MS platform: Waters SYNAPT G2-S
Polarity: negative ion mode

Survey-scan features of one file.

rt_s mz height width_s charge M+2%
758 381.2409 2.9e3 31 - -
758 165.0192 2.9e3 19 - -
758 316.0349 2.7e3 19 - -
758 329.0186 2.7e3 34 - -
760 307.0039 5.8e3 31 - -
760 385.0029 4.4e3 46 - -
760 200.9377 3.8e3 21 - -
760 336.9678 3.8e3 19 - -
760 228.9782 3.0e3 13 - -
760 199.9351 2.3e3 19 - -
760 368.2328 2.2e3 28 - -
762 315.1717 9.8e3 52 - -
762 323.0119 6.7e3 25 - -
762 303.0064 5.1e3 21 - -
762 261.0384 4.9e3 21 - -
762 349.1095 4.3e3 19 - -
762 185.9601 3.2e3 42 - -
762 278.9858 3.0e3 15 - -
762 271.9945 2.7e3 16 - -
762 182.0467 2.0e3 23 - -
764 247.0300 6.6e3 15 - -
764 220.9997 6.3e3 19 - -
764 239.0078 5.5e3 50 - -
764 390.0521 4.8e3 27 - -
764 480.0743 3.0e3 15 - -
764 216.9422 2.6e3 19 - -
764 169.9937 2.3e3 15 - -
766 836.5736 7.4e3 49 1 -
766 173.0235 6.9e3 40 - -
766 338.0054 6.1e3 42 - -
766 225.0610 5.1e3 21 - -
766 386.9760 3.4e3 21 - -
766 295.1787 2.8e3 23 - -
766 376.0235 2.5e3 10 - -
768 346.9814 5.6e3 15 - -
768 231.9808 5.5e3 29 - -
768 211.0115 5.5e3 10 - -
768 299.1472 4.7e3 50 - -
768 241.0492 4.3e3 21 - -
768 431.0407 4.2e3 19 - -
